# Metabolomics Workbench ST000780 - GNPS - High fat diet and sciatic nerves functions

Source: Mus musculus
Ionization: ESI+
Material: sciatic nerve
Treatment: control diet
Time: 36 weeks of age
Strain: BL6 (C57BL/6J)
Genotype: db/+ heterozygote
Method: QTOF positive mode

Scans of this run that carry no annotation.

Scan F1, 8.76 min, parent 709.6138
strong (>30%): 709.612
medium (5-30%): 604.533 649.499 649.527 59.063 412.349 611.470
weak (<5%): 323.227 692.594 691.676 133.086 309.206 515.328 409.320 411.368 700.939 692.605 594.514 219.122 411.329 59.074 323.211 89.063 691.698 611.518

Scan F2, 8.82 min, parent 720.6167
strong (>30%): 720.608
medium (5-30%): 601.515 423.345 421.329 605.547 703.605 341.304 547.471
weak (<5%): 607.564 579.531 685.596 587.497 435.345 342.307 449.355 311.255 418.341 407.312 263.239 184.072 343.311 419.345 265.254 344.299 615.529 339.284 123.117 345.301 417.326 337.274 245.221

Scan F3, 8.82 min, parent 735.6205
strong (>30%): 184.072 282.280 339.287 718.533
medium (5-30%): 59.063 185.077 618.612 357.978 385.997 733.222 647.557 718.568 437.358 436.340 421.327
weak (<5%): 700.513 577.512 186.077 408.424 720.589

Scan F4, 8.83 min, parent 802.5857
strong (>30%): 661.609 427.249 359.314 341.304 184.073
medium (5-30%): 802.587 483.383 785.554 687.621 640.623 267.268 622.610
weak (<5%): 784.646 767.546 185.076 785.668 339.287

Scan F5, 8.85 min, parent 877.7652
strong (>30%): 877.757 692.650 819.668 698.693 860.744
medium (5-30%): 691.651 253.088 690.648 862.713 680.678 184.072 697.689 195.037 604.535 679.669 578.519
weak (<5%): 59.063 862.686 818.645 577.515 818.665 588.479 603.538 678.654 819.753 603.525 578.541 790.552 860.554 690.615 842.707 573.486 874.865 647.545 696.673

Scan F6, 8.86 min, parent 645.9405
strong (>30%): 610.573
medium (5-30%): 343.312 342.308 344.315 608.564 341.304
weak (<5%): 609.569 628.584

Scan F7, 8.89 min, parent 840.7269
strong (>30%): 822.715 840.718 660.662
medium (5-30%): 264.268 642.651 678.672
weak (<5%): 781.623 292.300 644.665 282.279

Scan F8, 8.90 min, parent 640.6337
strong (>30%): 605.549 607.567 622.646 341.309
medium (5-30%): 622.628 339.303 339.295 339.287 622.600 121.107

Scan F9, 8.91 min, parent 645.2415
strong (>30%): 610.575 609.572
medium (5-30%): 342.309 343.311 608.570 341.305
weak (<5%): 344.315 628.587

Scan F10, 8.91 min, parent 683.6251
strong (>30%): 578.521 410.334 409.331 384.319 383.315 59.063
medium (5-30%): 550.490 577.518 412.348 411.346
weak (<5%): 549.483 265.252 666.573 438.366

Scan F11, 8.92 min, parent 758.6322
strong (>30%): 437.363 184.073 741.595 339.291 625.516
medium (5-30%): 392.294 485.361 487.370 459.345 420.328 371.047 411.341 409.324 461.369 573.487 287.239 116.106 578.585 741.526 367.325 411.372 463.374 369.338 313.252 545.441 519.433 617.583 547.464 597.498 547.476 134.117 269.236 519.486 323.226 459.365 596.619

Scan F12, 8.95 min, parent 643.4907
strong (>30%): 608.564 341.304 342.308
medium (5-30%): 610.372 607.563 610.182 609.603 610.559 609.974 626.577 606.620 267.269
weak (<5%): 609.629 610.015 610.747 268.273 609.826
